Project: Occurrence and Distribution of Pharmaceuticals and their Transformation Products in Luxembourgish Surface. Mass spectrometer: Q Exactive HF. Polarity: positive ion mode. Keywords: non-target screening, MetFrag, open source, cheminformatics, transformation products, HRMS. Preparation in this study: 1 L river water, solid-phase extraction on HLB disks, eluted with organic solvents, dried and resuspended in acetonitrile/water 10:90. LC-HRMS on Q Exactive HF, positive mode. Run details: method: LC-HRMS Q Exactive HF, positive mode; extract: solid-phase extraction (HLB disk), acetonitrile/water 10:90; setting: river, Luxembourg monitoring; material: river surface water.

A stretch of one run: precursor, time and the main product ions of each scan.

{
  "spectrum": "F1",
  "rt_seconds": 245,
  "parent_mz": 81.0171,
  "mz_values": [81.017, 65.994, 63.007, 64.015],
  "intensity_values": [10000, 5894, 2144, 513]
}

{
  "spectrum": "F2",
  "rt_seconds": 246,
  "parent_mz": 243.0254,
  "mz_values": [180.063, 197.090],
  "intensity_values": [10000, 2830]
}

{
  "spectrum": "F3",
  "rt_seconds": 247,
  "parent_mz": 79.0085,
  "mz_values": [63.998, 61.011, 62.019],
  "intensity_values": [10000, 3469, 861]
}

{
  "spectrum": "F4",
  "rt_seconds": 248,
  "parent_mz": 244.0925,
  "mz_values": [181.066, 198.094, 180.063, 197.090],
  "intensity_values": [10000, 2715, 2188, 439]
}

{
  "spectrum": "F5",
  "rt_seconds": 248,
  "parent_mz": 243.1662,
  "mz_values": [180.063, 197.090],
  "intensity_values": [10000, 2769]
}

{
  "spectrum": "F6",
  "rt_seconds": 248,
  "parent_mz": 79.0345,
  "mz_values": [63.998, 61.011, 62.019],
  "intensity_values": [10000, 3423, 809]
}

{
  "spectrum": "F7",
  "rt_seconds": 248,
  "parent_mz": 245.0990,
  "mz_values": [182.069, 180.063, 181.067, 197.090, 199.096, 245.100, 198.094],
  "intensity_values": [10000, 9951, 2996, 2644, 2450, 2181, 602]
}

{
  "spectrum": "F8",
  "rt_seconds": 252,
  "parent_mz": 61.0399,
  "mz_values": [61.011, 61.040, 61.065, 61.084],
  "intensity_values": [10000, 5044, 965, 710]
}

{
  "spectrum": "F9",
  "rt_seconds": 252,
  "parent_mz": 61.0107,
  "mz_values": [61.011, 61.040, 61.029, 61.065, 61.084],
  "intensity_values": [10000, 5601, 1338, 1185, 762]
}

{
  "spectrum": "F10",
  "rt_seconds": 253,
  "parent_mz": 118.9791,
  "mz_values": [91.054, 104.964, 90.948, 72.937, 56.942, 117.070],
  "intensity_values": [10000, 1247, 787, 564, 475, 403]
}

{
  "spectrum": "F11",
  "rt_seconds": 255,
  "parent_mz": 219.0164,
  "mz_values": [159.013, 144.998, 141.001, 219.017, 95.049, 205.001, 130.982],
  "intensity_values": [10000, 2915, 1888, 1666, 1073, 897, 735]
}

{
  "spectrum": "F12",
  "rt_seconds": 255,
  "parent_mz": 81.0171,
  "mz_values": [81.017, 65.994, 63.007, 64.014],
  "intensity_values": [10000, 5928, 2101, 491]
}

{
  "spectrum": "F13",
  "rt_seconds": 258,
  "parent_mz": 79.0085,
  "mz_values": [63.998, 61.011, 62.019],
  "intensity_values": [10000, 3429, 827]
}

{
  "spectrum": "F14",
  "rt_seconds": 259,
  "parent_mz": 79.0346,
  "mz_values": [63.998, 61.011, 62.019],
  "intensity_values": [10000, 3432, 837]
}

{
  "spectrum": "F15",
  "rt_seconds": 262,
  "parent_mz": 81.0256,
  "mz_values": [65.994, 63.007, 64.014],
  "intensity_values": [10000, 3587, 864]
}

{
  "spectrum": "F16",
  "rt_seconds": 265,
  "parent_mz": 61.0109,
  "mz_values": [61.011, 61.040, 61.065, 61.084],
  "intensity_values": [10000, 6387, 1036, 991]
}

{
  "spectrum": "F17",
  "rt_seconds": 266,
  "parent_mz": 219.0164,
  "mz_values": [159.013, 144.998, 141.001, 219.017, 95.049, 130.982, 205.002, 105.045],
  "intensity_values": [10000, 2729, 2200, 1268, 950, 732, 457, 444]
}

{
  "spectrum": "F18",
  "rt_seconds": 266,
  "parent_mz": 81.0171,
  "mz_values": [81.017, 65.994, 63.007, 64.014],
  "intensity_values": [10000, 6030, 2177, 494]
}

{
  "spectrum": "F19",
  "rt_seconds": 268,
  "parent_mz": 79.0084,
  "mz_values": [63.998, 61.011, 62.019],
  "intensity_values": [10000, 3409, 837]
}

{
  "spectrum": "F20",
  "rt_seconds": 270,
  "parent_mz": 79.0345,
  "mz_values": [63.998, 61.011, 62.019],
  "intensity_values": [10000, 3396, 843]
}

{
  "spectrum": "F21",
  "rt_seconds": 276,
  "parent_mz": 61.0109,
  "mz_values": [61.011, 61.040, 61.029, 61.065, 61.084],
  "intensity_values": [10000, 6191, 1284, 1072, 806]
}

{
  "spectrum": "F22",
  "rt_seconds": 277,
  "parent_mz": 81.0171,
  "mz_values": [81.017, 65.994, 63.007, 64.014, 79.054],
  "intensity_values": [10000, 6128, 2159, 527, 246]
}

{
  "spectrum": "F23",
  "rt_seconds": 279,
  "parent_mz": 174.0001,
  "mz_values": [160.014, 116.966, 159.985, 159.013, 130.982, 131.953, 131.982, 145.997, 132.081, 117.966, 157.997],
  "intensity_values": [10000, 1996, 1617, 1539, 994, 942, 895, 812, 730, 626, 533]
}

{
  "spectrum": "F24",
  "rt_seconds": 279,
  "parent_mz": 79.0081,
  "mz_values": [63.998, 61.011, 62.019],
  "intensity_values": [10000, 3409, 840]
}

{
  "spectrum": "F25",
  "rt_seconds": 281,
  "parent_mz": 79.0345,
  "mz_values": [63.998, 61.011, 62.019],
  "intensity_values": [10000, 3429, 829]
}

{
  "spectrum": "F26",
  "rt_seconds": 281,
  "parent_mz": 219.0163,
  "mz_values": [159.013, 144.998, 141.001, 219.017, 95.049, 130.982],
  "intensity_values": [10000, 2761, 1687, 1127, 1048, 749]
}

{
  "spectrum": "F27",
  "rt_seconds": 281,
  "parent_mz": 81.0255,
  "mz_values": [65.994, 63.007, 64.014],
  "intensity_values": [10000, 3671, 870]
}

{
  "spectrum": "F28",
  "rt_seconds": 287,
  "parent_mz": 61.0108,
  "mz_values": [61.011, 61.040, 61.029, 61.065, 61.084],
  "intensity_values": [10000, 5908, 1412, 1116, 679]
}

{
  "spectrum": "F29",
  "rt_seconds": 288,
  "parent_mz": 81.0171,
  "mz_values": [81.017, 65.994, 63.007, 64.014],
  "intensity_values": [10000, 6089, 2153, 525]
}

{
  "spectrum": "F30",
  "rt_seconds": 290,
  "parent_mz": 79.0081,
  "mz_values": [63.998, 61.011, 62.019],
  "intensity_values": [10000, 3426, 827]
}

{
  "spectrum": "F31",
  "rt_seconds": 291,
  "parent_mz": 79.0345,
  "mz_values": [63.998, 61.011, 62.019],
  "intensity_values": [10000, 3371, 829]
}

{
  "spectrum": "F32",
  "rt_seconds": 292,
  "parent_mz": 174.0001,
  "mz_values": [160.014, 116.966, 159.013, 159.985, 130.982, 131.953, 131.982, 132.081, 145.997, 117.966, 157.997],
  "intensity_values": [10000, 1879, 1700, 1421, 1004, 951, 840, 785, 784, 567, 537]
}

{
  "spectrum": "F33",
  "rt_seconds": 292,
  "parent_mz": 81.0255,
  "mz_values": [65.994, 63.007, 64.014],
  "intensity_values": [10000, 3484, 801]
}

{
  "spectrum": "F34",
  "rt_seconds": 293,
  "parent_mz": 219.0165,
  "mz_values": [159.013, 144.998, 141.001, 219.017, 95.049, 130.982],
  "intensity_values": [10000, 2981, 1814, 1058, 820, 748]
}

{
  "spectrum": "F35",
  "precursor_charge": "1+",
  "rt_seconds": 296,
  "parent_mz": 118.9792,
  "mz_values": [91.054, 104.964, 90.948, 56.943, 72.937, 117.070],
  "intensity_values": [10000, 1288, 971, 518, 461, 459]
}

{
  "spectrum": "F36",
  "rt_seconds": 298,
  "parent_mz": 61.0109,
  "mz_values": [61.011, 61.040, 61.029, 61.065, 61.084],
  "intensity_values": [10000, 6167, 1337, 1082, 823]
}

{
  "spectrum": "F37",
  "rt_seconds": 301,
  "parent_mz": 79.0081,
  "mz_values": [63.998, 61.011, 62.019],
  "intensity_values": [10000, 3423, 839]
}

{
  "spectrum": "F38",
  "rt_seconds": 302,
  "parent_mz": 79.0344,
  "mz_values": [63.998, 61.011, 62.019],
  "intensity_values": [10000, 3389, 852]
}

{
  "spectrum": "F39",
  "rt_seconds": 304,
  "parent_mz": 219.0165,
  "mz_values": [159.013, 144.998, 141.001, 219.017, 95.049, 130.982],
  "intensity_values": [10000, 2959, 1510, 1307, 951, 655]
}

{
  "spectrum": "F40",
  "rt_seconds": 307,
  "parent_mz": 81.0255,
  "mz_values": [65.994, 63.007, 64.014],
  "intensity_values": [10000, 3615, 852]
}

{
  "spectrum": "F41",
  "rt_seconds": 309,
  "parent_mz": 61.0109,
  "mz_values": [61.011, 61.040, 61.029, 61.065, 61.084],
  "intensity_values": [10000, 7334, 1556, 1490, 810]
}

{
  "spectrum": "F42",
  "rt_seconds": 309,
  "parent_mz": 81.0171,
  "mz_values": [81.017, 65.994, 63.007, 64.014],
  "intensity_values": [10000, 5962, 2159, 533]
}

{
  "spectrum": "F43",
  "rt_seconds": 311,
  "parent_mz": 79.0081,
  "mz_values": [63.998, 61.011, 62.019],
  "intensity_values": [10000, 3436, 842]
}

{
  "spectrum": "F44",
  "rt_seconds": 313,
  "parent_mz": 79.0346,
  "mz_values": [63.998, 61.011, 62.019],
  "intensity_values": [10000, 3458, 832]
}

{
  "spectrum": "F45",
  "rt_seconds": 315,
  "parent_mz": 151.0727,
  "mz_values": [151.073, 104.964, 122.974, 84.056, 90.948, 136.990, 118.979, 88.969, 72.937, 102.948, 108.958, 119.019, 56.942, 57.045],
  "intensity_values": [10000, 5874, 2847, 1852, 1462, 1239, 980, 602, 414, 406, 402, 352, 283, 264]
}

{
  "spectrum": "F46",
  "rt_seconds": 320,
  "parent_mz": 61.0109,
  "mz_values": [61.011, 61.040, 61.029, 61.065, 61.084],
  "intensity_values": [10000, 6426, 1272, 1228, 803]
}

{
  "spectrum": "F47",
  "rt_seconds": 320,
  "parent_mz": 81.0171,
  "mz_values": [81.017, 65.994, 63.007, 64.014],
  "intensity_values": [10000, 5996, 2158, 551]
}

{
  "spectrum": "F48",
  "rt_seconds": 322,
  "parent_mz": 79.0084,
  "mz_values": [63.998, 61.011, 62.019],
  "intensity_values": [10000, 3473, 857]
}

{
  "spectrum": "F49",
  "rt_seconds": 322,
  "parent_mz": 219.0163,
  "mz_values": [159.013, 144.998, 141.001, 219.017, 95.049, 130.982],
  "intensity_values": [10000, 2871, 1489, 1138, 992, 704]
}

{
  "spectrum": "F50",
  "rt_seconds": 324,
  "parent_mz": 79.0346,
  "mz_values": [63.998, 61.011, 62.019],
  "intensity_values": [10000, 3420, 841]
}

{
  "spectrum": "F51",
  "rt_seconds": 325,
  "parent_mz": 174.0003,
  "mz_values": [160.014, 159.013, 116.966, 159.985, 130.982, 131.982, 131.953, 132.081, 145.997, 117.966, 157.997],
  "intensity_values": [10000, 1625, 1510, 1250, 1004, 840, 812, 778, 773, 568, 541]
}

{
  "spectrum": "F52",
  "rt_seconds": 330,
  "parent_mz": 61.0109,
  "mz_values": [61.011, 61.040, 61.029, 61.065, 61.084],
  "intensity_values": [10000, 5562, 1337, 972, 759]
}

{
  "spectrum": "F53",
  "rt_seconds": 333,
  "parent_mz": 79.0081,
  "mz_values": [63.998, 61.011, 62.019],
  "intensity_values": [10000, 3407, 816]
}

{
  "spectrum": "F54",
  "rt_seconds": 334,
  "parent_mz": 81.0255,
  "mz_values": [65.994, 63.007, 64.014, 79.054],
  "intensity_values": [10000, 3556, 846, 410]
}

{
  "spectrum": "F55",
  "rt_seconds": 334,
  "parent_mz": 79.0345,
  "mz_values": [63.998, 61.011, 62.019],
  "intensity_values": [10000, 3391, 830]
}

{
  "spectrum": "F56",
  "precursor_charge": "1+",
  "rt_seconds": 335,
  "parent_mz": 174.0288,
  "mz_values": [160.014, 116.966, 159.013, 159.985, 130.982, 131.953, 131.982, 145.997, 132.081, 117.966, 157.997],
  "intensity_values": [10000, 1996, 1792, 1483, 1116, 963, 884, 847, 713, 572, 572]
}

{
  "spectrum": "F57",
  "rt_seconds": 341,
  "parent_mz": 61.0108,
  "mz_values": [61.011, 61.040, 61.065, 61.084],
  "intensity_values": [10000, 5425, 1125, 791]
}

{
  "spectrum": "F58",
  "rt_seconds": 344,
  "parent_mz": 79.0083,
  "mz_values": [63.998, 61.011, 62.019],
  "intensity_values": [10000, 3390, 826]
}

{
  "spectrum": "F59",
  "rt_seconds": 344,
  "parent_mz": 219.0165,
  "mz_values": [159.013, 144.998, 141.001, 95.049, 219.017, 130.982, 105.045],
  "intensity_values": [10000, 2783, 2191, 1086, 1030, 597, 417]
}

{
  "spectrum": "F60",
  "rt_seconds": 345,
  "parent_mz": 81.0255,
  "mz_values": [65.994, 63.007, 64.014, 79.054],
  "intensity_values": [10000, 3578, 879, 418]
}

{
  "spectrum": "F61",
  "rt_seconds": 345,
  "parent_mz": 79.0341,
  "mz_values": [63.998, 61.011, 62.019],
  "intensity_values": [10000, 3418, 824]
}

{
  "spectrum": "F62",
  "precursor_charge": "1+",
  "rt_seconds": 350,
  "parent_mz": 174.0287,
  "mz_values": [160.014, 116.966, 159.013, 159.985, 130.982, 131.953, 131.982, 145.997, 117.966, 132.081, 157.998],
  "intensity_values": [10000, 1833, 1592, 1466, 952, 891, 805, 718, 583, 488, 470]
}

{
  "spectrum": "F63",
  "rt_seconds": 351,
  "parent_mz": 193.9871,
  "mz_values": [176.107, 135.044, 166.123, 138.128, 177.103, 152.107, 179.928, 176.070, 166.087, 124.113, 148.112, 58.027, 78.879],
  "intensity_values": [10000, 9969, 9418, 9050, 8897, 8360, 5031, 4701, 4111, 3981, 3433, 3276, 3146]
}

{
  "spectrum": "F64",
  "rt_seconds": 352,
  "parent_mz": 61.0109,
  "mz_values": [61.011, 61.040, 61.065, 61.084],
  "intensity_values": [10000, 6152, 976, 637]
}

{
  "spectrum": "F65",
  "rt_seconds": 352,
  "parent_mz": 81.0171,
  "mz_values": [81.017, 65.994, 63.007, 64.014],
  "intensity_values": [10000, 6006, 2241, 505]
}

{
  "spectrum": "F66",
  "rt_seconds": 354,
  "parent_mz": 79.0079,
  "mz_values": [63.998, 61.011, 62.019],
  "intensity_values": [10000, 3391, 845]
}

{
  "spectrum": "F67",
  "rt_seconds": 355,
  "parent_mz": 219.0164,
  "mz_values": [159.013, 144.998, 141.001, 219.017, 95.049, 130.982, 205.001],
  "intensity_values": [10000, 2742, 1614, 1024, 896, 737, 430]
}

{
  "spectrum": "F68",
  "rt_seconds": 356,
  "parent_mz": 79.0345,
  "mz_values": [63.998, 61.011, 62.019],
  "intensity_values": [10000, 3422, 847]
}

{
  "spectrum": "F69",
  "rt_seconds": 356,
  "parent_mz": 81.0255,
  "mz_values": [65.994, 63.007, 64.014, 79.054],
  "intensity_values": [10000, 3611, 852, 412]
}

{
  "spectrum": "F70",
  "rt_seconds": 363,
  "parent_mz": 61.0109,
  "mz_values": [61.011, 61.040, 61.029, 61.065, 61.084],
  "intensity_values": [10000, 6328, 1503, 1368, 753]
}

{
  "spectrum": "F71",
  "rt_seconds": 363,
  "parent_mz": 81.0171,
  "mz_values": [81.017, 65.994, 63.007, 64.014, 79.054],
  "intensity_values": [10000, 6094, 2172, 509, 246]
}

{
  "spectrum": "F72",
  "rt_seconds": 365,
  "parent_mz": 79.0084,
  "mz_values": [63.998, 61.011, 62.019],
  "intensity_values": [10000, 3364, 859]
}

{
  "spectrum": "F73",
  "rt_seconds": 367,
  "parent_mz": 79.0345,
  "mz_values": [63.998, 61.011, 62.019],
  "intensity_values": [10000, 3430, 828]
}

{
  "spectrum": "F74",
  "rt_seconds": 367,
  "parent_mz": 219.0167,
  "mz_values": [159.013, 144.998, 141.001, 219.017, 95.049, 130.982, 160.076, 105.045],
  "intensity_values": [10000, 2727, 2122, 1318, 1149, 610, 459, 430]
}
